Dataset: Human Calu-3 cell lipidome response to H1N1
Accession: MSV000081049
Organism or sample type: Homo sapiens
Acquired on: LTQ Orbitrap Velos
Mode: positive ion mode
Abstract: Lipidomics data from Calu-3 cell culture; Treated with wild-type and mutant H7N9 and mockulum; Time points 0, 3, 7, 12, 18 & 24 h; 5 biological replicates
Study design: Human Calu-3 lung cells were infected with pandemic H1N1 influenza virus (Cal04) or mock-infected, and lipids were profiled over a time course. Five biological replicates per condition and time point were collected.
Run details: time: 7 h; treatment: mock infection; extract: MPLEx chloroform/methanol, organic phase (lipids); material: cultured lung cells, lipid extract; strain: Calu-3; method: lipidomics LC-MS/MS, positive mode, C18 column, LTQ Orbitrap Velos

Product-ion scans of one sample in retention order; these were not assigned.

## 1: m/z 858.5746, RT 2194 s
{840.578 [100], 184.078 [77], 799.637 [40], 508.546 [24], 503.203 [22], 771.487 [20], 673.678 [19], 841.599 [15], 772.631 [11], 738.670 [10], 773.637 [9], 546.254 [9], 798.639 [8], 603.474 [7], 598.410 [7], 822.744 [7], 790.697 [6], 577.681 [6], 764.672 [6], 524.107 [6], 750.551 [6], 559.684 [5]}

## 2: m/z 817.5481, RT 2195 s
{505.228 [100], 799.589 [89], 433.257 [87], 645.570 [83], 688.472 [52], 184.107 [37], 380.275 [22], 732.539 [21], 632.356 [19], 719.430 [19], 744.443 [19], 800.669 [17], 758.578 [16], 757.530 [16], 464.390 [14], 457.346 [13], 195.015 [12], 738.587 [12], 451.247 [12], 781.697 [12], 623.565 [12], 497.518 [11]}

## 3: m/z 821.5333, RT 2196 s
{184.073 [100], 339.289 [73], 723.531 [33], 638.483 [31], 311.238 [20], 385.273 [18], 821.529 [16], 604.333 [14], 386.167 [10], 185.076 [8], 483.248 [7], 137.058 [7], 190.159 [6], 349.015 [6], 136.915 [6], 128.979 [5], 107.872 [5], 96.956 [5]}

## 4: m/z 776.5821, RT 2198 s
{184.007 [100], 758.746 [47], 758.141 [9], 759.676 [7], 678.646 [7], 652.650 [6], 522.369 [5], 689.636 [4], 691.381 [4], 631.717 [3], 537.488 [3], 634.263 [3], 741.235 [3], 716.324 [3], 504.296 [3], 738.286 [3], 733.595 [3], 521.297 [3], 482.228 [3], 732.298 [3], 496.452 [3], 386.323 [3]}

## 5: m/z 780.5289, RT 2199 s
{721.632 [100], 720.413 [41], 762.527 [34], 639.705 [31], 184.094 [27], 737.509 [23], 597.625 [16], 722.448 [13], 683.839 [12], 562.376 [11], 751.197 [10], 696.668 [10], 496.541 [9], 724.295 [8], 763.694 [8], 315.289 [7], 621.521 [6], 578.342 [6], 574.388 [6], 686.104 [6], 467.456 [5], 661.859 [5]}

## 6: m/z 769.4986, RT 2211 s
{311.258 [100], 339.289 [97], 120.966 [83], 431.217 [82], 459.248 [72], 184.073 [64], 313.274 [29], 337.274 [22], 433.232 [18], 457.233 [16], 333.240 [14], 195.003 [12], 361.271 [11], 185.077 [8], 545.198 [7], 601.259 [6], 359.256 [6], 710.511 [4], 146.982 [4], 413.208 [4], 97.101 [3], 441.237 [3]}

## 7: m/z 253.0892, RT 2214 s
{235.126 [100], 210.956 [95], 195.037 [79], 193.039 [44], 176.975 [19], 197.127 [15], 217.099 [15], 207.261 [15], 175.001 [12], 236.050 [10], 99.124 [5], 169.017 [5], 179.047 [5], 225.198 [4], 139.112 [4], 155.063 [4], 199.141 [3], 212.850 [3], 196.179 [3], 183.102 [2], 126.994 [2], 150.993 [2]}

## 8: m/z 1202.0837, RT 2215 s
{910.655 [100], 1183.941 [61], 1084.871 [29], 743.643 [26], 808.964 [25], 1117.346 [24], 1013.953 [24], 1174.091 [23], 1043.797 [22], 633.680 [21], 752.954 [21], 1118.776 [20], 1114.732 [19], 620.204 [19], 881.635 [17], 1185.724 [17], 626.165 [17], 1166.383 [17], 1161.450 [17], 920.518 [16], 692.638 [16], 867.454 [16]}

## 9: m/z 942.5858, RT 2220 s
{924.471 [100], 857.444 [33], 925.412 [28], 839.419 [22], 926.443 [20], 399.124 [19], 822.786 [18], 854.608 [16], 882.601 [15], 911.721 [14], 585.113 [14], 877.157 [13], 879.737 [13], 860.417 [13], 861.783 [13], 809.519 [12], 756.532 [11], 767.648 [11], 824.880 [11], 399.898 [10], 838.587 [10], 759.688 [10]}

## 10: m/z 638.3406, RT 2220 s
{582.246 [100], 526.183 [52], 581.245 [15], 525.181 [14], 393.083 [13], 337.022 [11], 184.073 [10], 311.293 [9], 394.089 [8], 283.263 [7], 133.085 [6], 601.447 [5], 338.027 [5], 425.753 [4], 300.887 [4], 525.838 [4], 516.478 [3], 157.147 [3], 332.231 [3]}

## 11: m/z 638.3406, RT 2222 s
{582.334 [100], 581.253 [14], 579.664 [5], 577.012 [5], 621.132 [4], 620.144 [4], 553.020 [4], 431.031 [3], 193.108 [2], 311.244 [2], 513.601 [2], 583.138 [2], 618.108 [2], 382.128 [2], 607.209 [2], 554.587 [1], 464.283 [1], 556.119 [1], 594.898 [1], 466.966 [1], 525.315 [1]}

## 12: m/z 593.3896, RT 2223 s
{575.390 [100], 584.787 [67], 371.039 [56], 163.061 [46], 576.390 [42], 574.639 [31], 533.473 [26], 577.564 [25], 558.449 [22], 517.414 [21], 535.415 [20], 563.210 [17], 534.673 [16], 549.698 [16], 459.004 [15], 506.421 [14], 585.573 [13], 530.233 [10], 450.252 [10], 381.237 [10], 507.993 [10], 439.330 [10]}

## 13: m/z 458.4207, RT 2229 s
{325.294 [100], 458.424 [74], 174.115 [12], 440.420 [6], 326.261 [6], 441.372 [3], 156.139 [1]}

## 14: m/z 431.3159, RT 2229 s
{98.984 [100], 208.953 [34], 210.950 [16], 320.919 [6], 318.922 [3], 413.077 [2], 311.259 [2], 312.299 [1]}

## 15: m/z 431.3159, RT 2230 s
{320.890 [100], 318.929 [49], 208.913 [10], 210.951 [4], 413.117 [4], 372.979 [2], 273.172 [1], 321.853 [1], 343.145 [1], 320.036 [1], 141.122 [1], 307.254 [1], 404.067 [1], 312.283 [1], 311.230 [1]}

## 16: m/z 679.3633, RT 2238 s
{184.073 [100], 185.077 [30], 186.077 [22], 124.999 [3], 133.088 [3], 584.759 [3], 440.916 [2], 603.848 [2], 201.074 [2], 125.094 [2], 149.153 [2], 238.026 [2], 313.085 [2], 523.897 [2], 121.882 [2], 298.180 [2], 109.105 [2], 147.060 [2]}

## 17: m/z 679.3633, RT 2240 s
{660.625 [100], 621.278 [91], 647.252 [78], 184.132 [76], 661.569 [74], 618.883 [70], 538.506 [69], 662.457 [66], 669.935 [63], 186.123 [51], 623.052 [49], 642.778 [49], 654.939 [42], 507.539 [40], 635.874 [40], 561.368 [32], 568.469 [31], 555.682 [29], 185.229 [28], 440.348 [27], 370.312 [25], 575.011 [24]}

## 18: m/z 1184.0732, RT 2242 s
{703.057 [100], 603.087 [75], 1166.246 [44], 1167.090 [34], 1164.637 [20], 1086.537 [19], 699.442 [18], 1099.134 [16], 1039.503 [15], 1004.374 [13], 813.954 [12], 1016.562 [12], 877.186 [12], 575.246 [12], 593.667 [12], 1172.054 [11], 556.956 [9], 916.495 [7], 493.220 [6], 361.677 [5], 746.438 [4], 850.999 [4]}

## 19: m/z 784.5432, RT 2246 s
{643.573 [100], 766.582 [17], 725.531 [12], 184.072 [7], 625.586 [5], 699.607 [3], 601.629 [2], 724.778 [2], 723.538 [1], 726.333 [1], 686.639 [1], 767.478 [1]}

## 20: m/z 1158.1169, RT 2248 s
{1140.820 [100], 1122.414 [91], 1090.875 [82], 1140.177 [71], 1141.927 [70], 521.954 [65], 886.483 [64], 1025.651 [61], 841.396 [58], 1073.489 [57], 1138.990 [53], 708.636 [52], 796.908 [50], 547.129 [49], 541.162 [47], 1057.658 [47], 714.739 [44], 1097.996 [38], 877.571 [35], 1098.664 [35], 819.786 [32], 865.798 [27]}

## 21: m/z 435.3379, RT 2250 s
{98.984 [100], 210.950 [18], 208.952 [7], 212.947 [7], 100.988 [2], 322.915 [2], 149.024 [1], 109.101 [1], 417.380 [1]}

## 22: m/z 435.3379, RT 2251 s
{322.905 [100], 324.936 [34], 320.929 [31], 417.410 [18], 210.912 [11], 324.038 [8], 277.147 [8], 291.186 [7], 127.124 [7], 294.321 [7], 276.216 [7], 290.212 [6], 141.150 [6], 309.252 [5], 295.223 [4], 208.989 [4], 128.143 [4], 322.013 [4], 418.290 [3], 212.933 [3], 142.126 [3], 326.005 [3]}

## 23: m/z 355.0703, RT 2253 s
{267.064 [100], 339.061 [8], 337.248 [7], 267.981 [5], 285.156 [3], 327.214 [2], 311.025 [2], 261.187 [2], 324.198 [2], 286.022 [1], 339.988 [1], 326.336 [1], 242.175 [1], 199.095 [1], 175.132 [1], 211.183 [1], 217.093 [1]}

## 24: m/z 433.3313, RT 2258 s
{274.993 [100], 141.055 [91], 289.166 [84], 127.088 [82], 293.174 [81], 307.138 [62], 320.989 [36], 85.087 [33], 322.905 [23], 148.984 [10], 167.066 [7], 322.077 [5], 319.001 [3], 323.931 [3], 415.269 [2], 210.940 [2], 208.971 [2], 139.882 [2], 261.220 [2], 375.251 [2], 279.178 [2], 416.315 [1]}

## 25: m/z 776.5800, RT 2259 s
{184.000 [100], 758.617 [41], 184.926 [2], 759.528 [2], 591.482 [2], 733.535 [2], 512.519 [2]}

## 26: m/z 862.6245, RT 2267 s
{775.621 [100], 844.598 [71], 677.759 [51], 845.635 [40], 803.764 [31], 788.571 [25], 520.624 [24], 777.823 [23], 802.678 [22], 826.489 [21], 818.684 [19], 742.677 [18], 854.283 [18], 184.106 [15], 835.940 [15], 650.596 [14], 721.785 [14], 679.615 [14], 546.447 [14], 741.971 [13], 804.723 [13], 846.491 [13]}

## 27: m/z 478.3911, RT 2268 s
{433.399 [100], 460.176 [21], 461.371 [9], 420.282 [7], 470.782 [6], 418.438 [4], 435.219 [4], 393.145 [3], 419.361 [3], 325.122 [3], 402.306 [2], 448.299 [2], 392.384 [2], 423.351 [2], 469.512 [2], 462.172 [2], 381.455 [2], 292.049 [2], 449.401 [2], 359.443 [2], 307.089 [2], 443.457 [2]}

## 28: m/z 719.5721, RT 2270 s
{701.488 [100], 184.068 [97], 463.108 [28], 641.362 [23], 658.597 [21], 661.392 [20], 479.340 [19], 659.585 [18], 593.405 [17], 346.231 [15], 353.256 [15], 702.708 [15], 634.987 [14], 478.325 [14], 464.106 [14], 700.560 [13], 684.703 [13], 483.514 [13], 565.863 [13], 184.952 [13], 706.374 [13], 663.420 [12]}

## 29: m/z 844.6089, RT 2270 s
{264.268 [100], 184.073 [66], 252.268 [12], 282.279 [11], 520.508 [7], 504.513 [6], 505.232 [6], 506.234 [6], 459.251 [3], 502.497 [3], 408.261 [3], 339.288 [3], 256.263 [3], 340.293 [2], 460.251 [2], 120.966 [2], 490.496 [2], 407.257 [2], 185.077 [1], 386.275 [1], 385.275 [1], 125.000 [1]}

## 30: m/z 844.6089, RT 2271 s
{264.214 [100], 520.571 [98], 505.065 [96], 502.528 [95], 506.265 [77], 826.639 [73], 459.294 [44], 184.088 [26], 460.289 [24], 659.822 [17], 785.664 [13], 682.709 [13], 808.678 [10], 648.648 [9], 490.572 [9], 408.270 [7], 508.416 [7], 282.329 [6], 786.985 [6], 646.543 [5], 492.465 [5], 407.471 [5]}

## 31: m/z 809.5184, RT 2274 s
{184.073 [100], 185.077 [12], 146.982 [7], 626.531 [3], 685.546 [3], 125.000 [3], 221.030 [2], 298.292 [2], 303.764 [2], 221.153 [2], 578.110 [2], 606.311 [2], 283.773 [2], 326.333 [2], 290.147 [2], 112.038 [2], 245.915 [2], 106.877 [2], 362.423 [2], 592.378 [2], 429.894 [2]}

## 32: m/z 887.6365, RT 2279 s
{831.494 [100], 869.672 [82], 828.640 [69], 286.997 [60], 827.545 [50], 455.174 [44], 870.593 [43], 829.518 [40], 851.880 [38], 802.537 [38], 813.495 [37], 627.609 [31], 860.520 [31], 832.631 [29], 503.370 [26], 799.036 [24], 601.430 [23], 702.574 [23], 783.477 [23], 669.630 [22], 645.848 [22], 868.964 [22]}

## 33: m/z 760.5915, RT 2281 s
{619.605 [100], 184.016 [29], 742.624 [23], 601.578 [8], 742.006 [2], 522.415 [2], 760.584 [1], 743.583 [1], 496.300 [1], 505.262 [1], 339.354 [1]}

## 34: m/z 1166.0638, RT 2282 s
{702.068 [100], 602.020 [47], 646.054 [23], 546.101 [12], 674.083 [2], 574.098 [2], 703.062 [1]}

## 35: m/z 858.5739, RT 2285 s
{184.075 [100], 840.773 [73], 799.036 [47], 771.514 [46], 673.811 [42], 799.755 [33], 773.441 [30], 502.225 [27], 520.282 [25], 503.208 [23], 505.260 [23], 841.680 [23], 784.670 [22], 822.610 [21], 826.715 [20], 644.069 [17], 501.298 [14], 810.625 [14], 675.551 [14], 519.270 [12], 815.543 [12], 774.670 [11]}

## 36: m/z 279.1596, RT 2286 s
{261.205 [100], 205.100 [75], 235.096 [42], 167.145 [37], 233.119 [29], 209.100 [28], 237.252 [28], 169.173 [21], 223.184 [21], 148.930 [15], 243.239 [12], 139.109 [9], 89.900 [9], 151.157 [8], 201.174 [7], 131.068 [7]}

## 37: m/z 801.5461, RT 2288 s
{783.564 [100], 183.983 [41], 742.571 [35], 581.517 [28], 580.406 [18], 745.524 [17], 621.516 [14], 464.427 [13], 583.391 [9], 465.500 [8], 482.487 [8], 741.389 [8], 185.061 [7], 661.485 [6], 781.726 [6], 703.395 [6], 449.520 [6], 739.798 [6], 784.397 [5], 765.555 [5], 534.992 [5], 620.524 [5]}

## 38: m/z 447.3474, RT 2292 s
{289.119 [100], 429.424 [72], 141.026 [57], 307.125 [48], 373.253 [20], 167.044 [19], 430.421 [19], 99.014 [14], 387.275 [14], 355.433 [13], 85.121 [12], 149.076 [11], 411.196 [9], 131.103 [9], 391.255 [8], 431.310 [5], 343.127 [5], 337.331 [5], 406.449 [4], 359.994 [4], 351.328 [4], 363.118 [4]}

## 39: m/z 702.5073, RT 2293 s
{184.162 [100], 684.467 [71], 617.119 [49], 643.460 [49], 696.393 [44], 687.646 [35], 540.370 [32], 484.262 [32], 446.261 [27], 543.529 [25], 631.064 [18], 520.356 [17], 604.711 [16], 690.096 [15], 390.255 [15], 666.098 [14], 510.414 [14], 694.341 [12], 383.101 [11], 270.142 [10], 474.264 [9], 367.958 [5]}

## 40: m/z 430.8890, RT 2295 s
{320.852 [100], 318.882 [56], 311.311 [13], 208.891 [7], 342.932 [6], 210.926 [5], 413.285 [2], 394.732 [2], 412.439 [1], 342.065 [1], 312.342 [1]}

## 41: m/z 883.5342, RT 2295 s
{184.073 [100], 615.496 [57], 283.018 [45], 623.501 [39], 313.273 [26], 739.487 [24], 311.238 [21], 293.226 [16], 367.261 [14], 284.023 [13], 285.022 [11], 146.982 [10], 185.077 [8], 309.038 [8], 420.014 [7], 509.823 [7], 477.021 [6], 652.871 [6], 132.026 [6], 560.660 [6], 523.145 [6], 164.107 [6]}

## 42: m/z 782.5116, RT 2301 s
{219.174 [100], 260.165 [43], 184.073 [26], 303.171 [17], 346.176 [15], 146.982 [5], 641.512 [2], 203.143 [2], 599.498 [2], 234.185 [1], 125.000 [1]}

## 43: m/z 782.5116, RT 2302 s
{564.375 [100], 723.536 [45], 346.162 [35], 260.119 [34], 641.532 [19], 739.643 [7], 599.517 [7], 303.195 [7], 219.151 [6], 183.991 [5], 764.807 [2], 659.493 [2], 724.474 [2], 577.560 [2], 722.419 [2], 565.160 [1], 642.557 [1], 261.171 [1], 684.546 [1], 217.113 [1]}

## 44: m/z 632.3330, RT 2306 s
{576.318 [100], 163.079 [59], 527.583 [28], 341.361 [20], 520.286 [16], 470.304 [14], 512.354 [14], 617.214 [11], 573.426 [11], 518.739 [11], 234.271 [9], 464.162 [9], 247.240 [8], 147.124 [7], 533.079 [7], 265.151 [7], 355.309 [7], 571.916 [6], 619.139 [6], 568.555 [6], 614.920 [6], 293.109 [5]}

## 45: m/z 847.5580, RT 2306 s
{184.073 [100], 219.174 [99], 205.159 [19], 280.971 [15], 298.986 [15], 664.498 [14], 552.342 [14], 185.077 [14], 313.274 [12], 120.966 [11], 770.519 [10], 340.292 [9], 749.555 [9], 311.260 [8], 97.065 [8], 387.305 [7], 703.418 [6], 105.046 [6], 389.303 [6], 721.908 [6], 201.965 [5], 824.961 [5]}

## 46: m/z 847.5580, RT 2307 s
{770.635 [100], 552.432 [79], 829.747 [42], 788.556 [38], 511.435 [23], 219.195 [18], 299.078 [17], 798.471 [15], 591.402 [15], 510.458 [13], 749.634 [11], 662.851 [11], 509.399 [11], 815.470 [10], 517.353 [10], 507.356 [10], 609.439 [9], 703.535 [9], 508.432 [8], 460.319 [8], 828.989 [7], 605.542 [7]}

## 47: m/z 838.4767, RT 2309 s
{620.357 [100], 602.379 [61], 782.470 [51], 779.580 [39], 820.654 [32], 398.210 [19], 653.689 [17], 618.478 [17], 778.678 [13], 781.730 [10], 655.498 [9], 401.088 [8], 184.013 [8], 619.608 [7], 726.581 [6], 608.490 [5], 500.283 [4], 604.565 [4], 357.415 [4], 580.075 [4], 794.921 [4], 425.375 [3]}

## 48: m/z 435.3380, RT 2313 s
{322.899 [100], 324.911 [40], 320.983 [36], 276.137 [20], 291.157 [19], 277.126 [18], 417.361 [17], 290.225 [15], 141.160 [13], 127.052 [12], 210.925 [12], 142.141 [11], 323.873 [10], 128.096 [9], 275.186 [8], 289.230 [8], 309.230 [5], 143.190 [4], 294.221 [4], 418.436 [4], 208.951 [4], 322.272 [4]}

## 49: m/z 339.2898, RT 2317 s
{265.267 [100], 247.190 [44], 135.074 [35], 322.349 [25], 321.227 [24], 121.081 [13], 151.162 [9], 303.297 [9], 111.051 [9], 109.059 [8], 81.047 [8], 177.031 [7], 107.028 [6], 209.202 [6], 137.066 [6], 279.216 [6], 163.142 [5], 125.017 [5], 185.097 [4], 191.121 [4], 139.156 [4], 167.051 [3]}

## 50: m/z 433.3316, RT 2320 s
{289.052 [100], 275.059 [80], 141.075 [54], 127.057 [44], 85.078 [19], 293.092 [18], 307.144 [17], 99.105 [9], 322.938 [6], 320.971 [6], 148.917 [6], 322.018 [1]}

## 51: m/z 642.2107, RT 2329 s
{623.684 [100], 546.248 [45], 583.445 [38], 481.265 [38], 311.209 [38], 380.251 [35], 625.761 [33], 274.293 [32], 447.090 [31], 557.599 [31], 592.673 [29], 556.728 [28], 565.670 [27], 281.269 [26], 314.173 [26], 435.095 [25], 613.667 [24], 528.441 [23], 599.623 [21], 596.375 [20], 226.128 [19], 614.337 [17]}

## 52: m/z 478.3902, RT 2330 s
{433.344 [100], 460.455 [16], 461.307 [13], 419.121 [6], 418.243 [4], 420.459 [4], 432.367 [4], 434.186 [3], 269.280 [3], 416.248 [3], 421.399 [3], 391.107 [3], 462.155 [2], 447.519 [2], 393.130 [2], 430.842 [2], 325.247 [2], 255.059 [2], 369.192 [1], 370.286 [1], 373.019 [1], 436.251 [1]}

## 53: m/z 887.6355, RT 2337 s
{887.646 [100], 286.987 [70], 869.712 [70], 455.378 [42], 627.605 [25], 855.505 [24], 183.969 [21], 828.588 [21], 827.814 [20], 604.469 [16], 725.683 [15], 480.526 [13], 623.625 [12], 619.042 [12], 829.635 [11], 878.841 [11], 783.683 [11], 831.495 [11], 813.456 [10], 508.392 [10], 531.247 [10], 802.715 [10]}

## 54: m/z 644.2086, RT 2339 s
{626.829 [100], 625.661 [82], 627.622 [56], 613.181 [42], 600.705 [37], 636.821 [35], 324.351 [32], 584.679 [25], 342.343 [21], 545.623 [20], 380.904 [20], 395.355 [18], 284.082 [17], 614.261 [16], 583.500 [15], 555.490 [14], 546.651 [12], 506.048 [12], 174.157 [11], 559.262 [10], 526.432 [10], 269.191 [10]}

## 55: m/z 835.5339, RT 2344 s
{184.073 [100], 748.493 [32], 185.076 [13], 652.590 [8], 457.193 [6], 479.190 [5], 717.722 [5], 434.869 [5], 499.083 [5], 432.369 [5], 614.514 [4], 140.994 [4], 544.225 [4], 527.020 [4], 201.786 [4], 582.140 [4], 614.565 [4], 402.685 [4]}

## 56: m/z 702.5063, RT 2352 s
{684.492 [100], 184.054 [96], 656.837 [65], 522.244 [54], 601.419 [36], 643.667 [36], 548.771 [33], 657.856 [31], 604.619 [26], 447.297 [25], 525.205 [23], 464.912 [22], 524.377 [21], 503.598 [21], 683.620 [20], 658.645 [20], 517.097 [20], 600.698 [19], 645.448 [18], 700.699 [17], 399.452 [15], 539.915 [14]}

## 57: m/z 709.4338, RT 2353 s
{184.073 [100], 526.458 [28], 185.076 [13], 650.453 [12], 186.077 [4], 584.279 [4], 631.825 [4], 671.315 [4], 694.185 [4], 279.720 [4], 344.883 [4], 177.227 [3], 161.979 [3], 553.762 [3], 643.228 [3]}

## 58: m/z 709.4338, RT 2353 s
{650.528 [100], 482.543 [36], 611.519 [16], 691.317 [14], 381.277 [12], 585.583 [12], 526.444 [11], 441.214 [11], 651.506 [10], 532.110 [10], 647.674 [7], 563.815 [7], 607.216 [6], 429.281 [6], 692.060 [6], 284.960 [5], 483.231 [5], 662.359 [5], 586.213 [4], 689.764 [4], 218.226 [4], 665.692 [4]}

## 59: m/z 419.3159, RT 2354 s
{419.313 [100], 401.170 [25], 275.190 [11], 289.168 [8], 359.309 [7], 402.484 [6], 383.392 [6], 391.448 [4], 341.261 [4], 401.820 [4], 299.371 [3], 373.121 [3], 313.215 [3], 211.091 [3], 404.306 [3], 233.266 [3], 148.969 [3], 376.171 [2], 113.148 [2], 297.195 [2], 369.188 [2], 245.123 [2]}

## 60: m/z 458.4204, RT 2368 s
{325.337 [100], 174.100 [43], 440.413 [13], 441.374 [8], 156.167 [5], 449.764 [2], 175.089 [2]}

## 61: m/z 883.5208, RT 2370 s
{283.019 [100], 284.022 [30], 285.023 [20], 623.491 [14], 601.509 [10], 313.273 [6], 314.277 [6], 184.073 [6], 265.008 [4], 622.487 [4], 883.525 [3], 600.505 [3], 203.052 [3], 621.483 [2], 315.281 [2], 599.501 [2], 641.501 [2], 416.225 [2], 95.086 [1], 119.086 [1], 203.179 [1], 133.101 [1]}

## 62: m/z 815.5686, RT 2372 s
{815.563 [100], 184.073 [94], 423.271 [19], 415.281 [11], 185.076 [5], 219.174 [4], 378.201 [2], 125.000 [2], 710.090 [1], 378.107 [1], 559.314 [1], 670.366 [1], 617.483 [1], 632.455 [1], 287.112 [1], 717.466 [1], 697.200 [1], 475.076 [1], 116.121 [1], 123.002 [1], 105.902 [1]}

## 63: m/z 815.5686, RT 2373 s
{423.255 [100], 415.273 [45], 797.593 [16], 559.952 [9], 597.397 [8], 783.581 [6], 741.311 [5], 183.978 [5], 596.339 [4], 773.530 [4], 755.629 [4], 423.934 [4], 803.688 [3], 617.385 [3], 659.774 [3], 729.489 [3], 555.386 [3], 546.645 [3], 698.380 [3], 198.948 [3], 691.010 [3], 421.259 [2]}
